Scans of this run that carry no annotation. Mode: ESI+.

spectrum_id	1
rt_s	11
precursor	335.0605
Peak m/z	rel. int. %
84.9601	4
108.9616	9
126.9718	5
138.9716	22
140.9686	4
144.9835	8
154.9691	21
156.9622	7
162.9938	7
170.9451	6
172.9788	15
173.9791	6
182.9624	93
183.9635	10
184.9618	14
190.9897	19
191.9904	5
198.9399	13
199.9414	6
200.9380	6
200.9729	79
201.9722	17
202.9713	23
210.9678	7
212.9649	5
216.9489	20
218.9839	100
219.9840	22
220.8737	5
220.9820	25
222.9411	5
240.9513	8
242.9529	5
258.9615	9
266.9426	4
270.9418	4
END

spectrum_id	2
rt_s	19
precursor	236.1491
Peak m/z	rel. int. %
82.0144	8
84.9600	4
99.9829	4
118.9194	5
119.0019	11
119.0200	4
127.0055	4
136.9252	4
140.9911	5
144.1004	5
149.0299	4
151.0222	4
152.0238	5
157.0135	4
164.9746	5
167.0037	3
170.0274	4
178.0087	4
182.9961	4
194.9937	4
212.9224	3
214.9269	4
236.1494	100
END

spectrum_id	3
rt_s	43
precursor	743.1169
Peak m/z	rel. int. %
105.0711	20
106.0740	3
122.0961	21
622.0301	100
623.0373	8
END

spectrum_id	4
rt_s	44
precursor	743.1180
Peak m/z	rel. int. %
105.0703	17
122.0962	12
540.0043	4
622.0253	100
623.0314	18
END

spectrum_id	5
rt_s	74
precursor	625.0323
Peak m/z	rel. int. %
477.9912	4
540.0065	12
558.0165	3
622.0294	100
623.0323	19
END

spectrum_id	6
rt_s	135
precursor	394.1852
Peak m/z	rel. int. %
86.0981	22
97.0785	7
114.1030	55
131.1311	11
149.9949	8
151.9889	6
156.1140	15
168.0056	26
170.0016	6
180.0074	9
202.1926	7
227.1847	9
236.0683	100
237.0719	10
238.0672	16
244.2126	89
245.2133	11
300.1988	9
335.1364	5
394.1822	68
END

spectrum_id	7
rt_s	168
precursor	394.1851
Peak m/z	rel. int. %
86.0974	9
114.1030	31
122.0011	7
131.1284	4
149.9965	6
156.1130	12
162.0670	4
168.0058	17
170.0030	5
190.0624	10
218.0580	3
227.1864	11
236.0681	40
237.0726	4
238.0658	12
244.2130	100
245.2159	12
320.1846	4
394.1852	33
END

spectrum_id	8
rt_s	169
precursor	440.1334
Peak m/z	rel. int. %
86.0978	4
114.1027	18
137.0311	4
156.1136	16
211.9547	14
213.9546	8
227.1892	11
244.2124	100
245.2164	15
246.2124	4
253.0725	4
253.1455	4
266.1958	8
280.0174	22
281.0185	5
282.0166	19
392.1268	9
438.1335	16
440.1329	21
END

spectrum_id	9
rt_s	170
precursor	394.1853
Peak m/z	rel. int. %
86.0972	11
114.1031	32
122.0002	6
131.1284	5
149.9950	7
156.1129	14
162.0675	6
168.0057	18
170.0023	5
180.0067	3
185.1654	3
190.0627	12
202.1914	4
227.1856	11
236.0687	44
237.0715	4
238.0656	12
244.2128	100
245.2165	11
320.1846	4
394.1853	32
END

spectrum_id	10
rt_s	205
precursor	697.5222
Peak m/z	rel. int. %
210.1490	8
336.2284	8
343.3057	4
454.3387	4
471.3481	4
679.5190	6
680.5123	7
697.5223	100
END

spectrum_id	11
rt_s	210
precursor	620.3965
Peak m/z	rel. int. %
269.9387	4
274.9317	3
287.9465	3
289.9428	7
291.9404	4
309.9514	4
329.9582	4
331.9543	10
351.9615	7
352.9451	3
353.9565	4
373.9653	5
391.9760	3
393.9725	19
395.9667	6
413.9763	15
415.9734	13
455.9891	19
457.9865	6
475.9944	24
477.9902	39
478.9742	3
540.0054	100
541.0084	13
558.0168	31
559.0195	5
620.3920	4
END

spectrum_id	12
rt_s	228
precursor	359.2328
Peak m/z	rel. int. %
80.9486	3
91.0541	4
98.0969	3
151.0774	4
166.1593	3
181.1277	3
202.1090	3
219.1280	3
228.1368	7
237.1409	8
238.1491	4
246.1479	6
265.1189	3
278.1843	4
279.1699	4
290.1142	5
314.2062	3
318.7053	6
323.2130	6
332.2194	21
332.7169	4
341.2227	29
341.7248	8
350.2287	79
350.7276	23
359.2312	100
END

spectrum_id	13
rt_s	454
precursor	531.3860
Peak m/z	rel. int. %
109.0662	2
111.0837	3
123.0425	4
137.0604	2
195.0942	2
209.0797	2
251.1248	2
267.1205	4
277.1452	2
529.3455	2
531.3873	100
END

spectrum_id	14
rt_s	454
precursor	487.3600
Peak m/z	rel. int. %
80.9499	2
82.9450	1
123.0429	3
140.9028	1
196.8644	3
198.8609	1
209.0776	1
254.8241	2
263.0484	3
264.0515	1
305.1541	3
311.1062	1
319.1086	11
320.1093	3
375.1716	19
376.1737	4
431.2331	3
487.3600	100
END

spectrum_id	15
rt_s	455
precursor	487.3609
Peak m/z	rel. int. %
82.9462	3
83.0603	3
123.0455	2
138.9050	3
196.8672	4
209.0776	2
263.0462	6
319.1100	11
320.1133	3
375.1732	17
376.1763	5
487.3578	100
END

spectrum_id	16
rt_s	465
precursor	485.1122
Peak m/z	rel. int. %
137.0554	4
177.0854	5
209.0773	7
223.0912	4
254.8272	4
295.1540	4
483.2238	5
485.1132	100
END

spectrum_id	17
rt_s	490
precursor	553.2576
Peak m/z	rel. int. %
123.0404	12
137.0570	6
164.0777	4
179.0683	5
179.1052	5
197.0791	7
198.8641	6
209.0843	4
211.0947	4
237.1072	10
251.0957	6
251.1288	6
254.8239	7
256.8171	6
265.1043	4
293.1403	5
419.1855	14
550.6311	20
551.6335	10
553.2567	100
END

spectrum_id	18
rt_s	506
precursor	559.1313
Peak m/z	rel. int. %
80.9494	1
123.0424	3
137.0587	1
158.9644	3
209.0760	1
211.0909	2
216.9240	2
225.0518	1
226.9506	2
267.1179	2
295.1544	1
301.0570	2
309.1664	2
363.1796	2
559.1311	100
END

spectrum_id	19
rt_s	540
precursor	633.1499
Peak m/z	rel. int. %
123.0421	3
165.0497	1
179.0700	2
181.0821	1
184.8893	1
195.0993	1
209.0775	1
211.0914	1
221.1168	1
223.0628	1
223.0988	1
224.0642	1
225.0531	1
226.9516	1
237.1096	2
251.1264	1
267.0009	1
268.9995	1
271.1165	1
285.0168	1
287.0026	1
295.1525	1
299.0599	1
301.0596	1
305.1327	1
307.1436	1
355.0676	1
356.0736	2
357.0698	2
357.1554	1
358.0552	1
383.1926	1
432.0892	1
529.4747	1
631.4497	2
633.1494	100
END

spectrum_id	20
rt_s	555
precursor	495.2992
Peak m/z	rel. int. %
80.9502	2
123.0422	9
123.0810	4
137.0572	3
137.0932	2
158.9640	4
163.0726	2
164.0829	2
175.0335	2
179.0704	5
179.1092	2
184.8877	5
191.0677	3
193.0833	4
195.0975	5
197.0834	2
207.1005	2
209.0787	4
211.0953	4
219.1023	2
223.0987	2
237.1111	4
249.1102	3
249.1502	2
251.0903	3
251.1263	2
253.1050	3
267.1191	3
291.1605	2
308.1490	3
323.1435	4
435.2291	3
493.2327	10
495.2989	100
END

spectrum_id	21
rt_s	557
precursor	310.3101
Peak m/z	rel. int. %
83.0866	59
88.0763	73
100.0773	55
100.1140	47
107.0873	41
121.1025	40
123.0399	66
125.0198	40
149.1332	34
179.0705	65
181.0812	53
184.8890	49
193.0869	38
237.1081	96
251.1260	100
253.1033	32
END

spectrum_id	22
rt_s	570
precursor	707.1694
Peak m/z	rel. int. %
123.0414	2
137.0580	1
151.0722	1
153.0868	1
159.1231	1
164.0830	1
165.0862	1
177.0858	1
181.0839	1
184.8889	1
193.0835	2
197.0799	1
206.8943	1
209.0810	1
211.0924	1
221.1153	1
223.0940	1
224.0621	1
237.1111	1
251.1256	1
267.1198	1
269.1325	1
271.1172	1
277.1388	1
283.1158	1
293.1353	1
295.1483	1
307.1524	1
323.1439	1
327.1762	1
357.0670	1
371.1671	1
437.1913	1
489.4354	1
705.4814	1
707.1685	100
END

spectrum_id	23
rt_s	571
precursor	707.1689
Peak m/z	rel. int. %
123.0422	10
137.0559	3
179.0668	3
181.0854	5
195.0986	4
197.0808	5
198.8613	2
209.0765	3
211.0938	3
216.9229	5
219.0971	2
221.1162	2
223.0968	3
237.1081	4
249.1084	4
251.1282	2
254.8224	3
256.8242	3
271.1145	4
285.1355	3
293.1328	3
295.1494	3
307.1484	3
325.1238	3
337.1647	2
351.1755	5
353.1520	3
367.1729	5
703.4517	2
705.3622	6
705.5217	5
707.1675	100
END

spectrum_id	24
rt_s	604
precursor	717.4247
Peak m/z	rel. int. %
123.0421	18
137.0574	13
193.0836	5
195.0980	8
197.0787	9
207.0992	8
209.0807	13
216.9241	6
221.1133	8
235.1328	5
237.1095	9
253.1058	8
267.1200	8
295.1490	8
307.1487	5
311.1481	8
339.1755	5
345.1494	5
402.2917	6
441.2194	5
445.3628	5
481.2436	8
483.2599	5
497.2781	19
543.4369	5
669.4056	84
670.4103	100
671.4139	36
672.4227	5
687.4107	11
688.4183	6
702.4030	44
703.4021	13
715.3922	6
715.5698	8
717.4244	20
END

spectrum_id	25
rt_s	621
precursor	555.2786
Peak m/z	rel. int. %
123.0410	93
137.0571	73
163.0745	29
177.0899	32
179.0673	34
181.0844	48
191.1031	23
193.0835	50
195.0984	70
197.0800	70
207.0985	21
209.0772	51
221.1138	24
223.0926	45
235.1286	41
237.1089	100
249.1090	32
251.0887	28
251.1251	60
263.1265	23
265.1424	24
267.1204	51
271.1128	22
277.1395	32
293.1359	22
295.1479	39
307.1548	33
311.1481	25
323.1460	26
325.1599	32
351.1805	27
367.1682	27
381.1914	22
552.6366	54
553.2809	97
555.2787	33
END

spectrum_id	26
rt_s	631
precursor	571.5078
Peak m/z	rel. int. %
121.0615	2
123.0413	11
137.0560	6
163.0714	2
164.0807	3
177.0882	2
179.0670	3
181.0845	6
193.0851	4
195.0993	3
197.0785	4
198.8580	2
209.0773	5
211.0945	2
221.1124	2
223.0965	4
235.1327	3
237.1087	7
251.1244	6
253.1026	3
253.1457	2
267.1219	2
277.1771	2
295.1510	3
307.1500	2
309.1316	3
309.1715	3
311.1502	6
313.1632	2
323.1461	3
325.1292	2
382.1943	2
568.5667	2
569.3152	2
569.4925	5
571.5057	100
END

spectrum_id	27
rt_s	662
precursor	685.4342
Peak m/z	rel. int. %
123.0418	20
137.0577	13
153.0545	5
158.9630	7
163.0015	5
163.0732	6
179.0681	10
181.0848	8
193.0819	7
195.1009	9
197.0781	9
209.0765	6
211.0949	6
216.9218	19
218.9200	6
226.9519	15
237.1107	19
253.1054	8
267.1209	6
295.1119	7
295.1490	8
309.1654	9
311.1455	9
325.1586	5
327.1429	6
337.1671	6
367.1753	7
381.1873	6
383.2044	6
385.1826	6
399.2027	5
627.5693	9
683.3287	5
683.4337	5
683.6250	18
685.4349	100
END

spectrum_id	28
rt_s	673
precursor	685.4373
Peak m/z	rel. int. %
685.4371	100
END

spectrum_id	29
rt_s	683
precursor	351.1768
Peak m/z	rel. int. %
80.9487	24
90.9766	20
111.0811	9
123.0412	21
132.9868	8
158.9620	14
163.0725	12
179.0679	19
179.1059	11
181.0807	16
191.0680	8
193.0831	22
205.0828	11
205.1189	8
209.0760	7
216.9215	12
221.1152	9
223.0960	15
233.1166	7
235.0933	48
235.1337	14
236.0975	10
237.1088	25
265.1364	10
283.1105	7
291.1198	10
291.1586	21
292.1558	7
293.1367	100
294.1401	22
295.1475	17
333.1622	10
349.1276	7
349.1621	25
349.1960	15
351.1745	68
END

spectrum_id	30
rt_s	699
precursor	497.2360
Peak m/z	rel. int. %
90.9768	58
123.0414	56
158.9643	100
163.0735	22
165.0523	16
177.0890	14
179.0667	17
181.0842	32
193.0825	36
195.0971	25
197.0769	21
205.0805	17
209.0774	21
219.0966	17
221.1117	14
223.0931	42
226.9518	56
235.0926	13
235.1298	34
237.1097	58
239.0839	16
249.1100	13
251.1221	33
253.1045	22
253.1392	19
265.1028	14
267.1187	20
293.1338	20
295.1499	24
307.1537	13
311.1480	18
323.1453	18
337.1640	13
495.2600	35
495.5687	14
497.2369	14
END

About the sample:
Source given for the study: fish gut microbiome
Acquired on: maXis
Material: gut microbiome culture with seaweed
Method: maXis LC-MS/MS
Project: Seaweed Digestion Cultures
Keywords: fish, seaweed, metabolomics
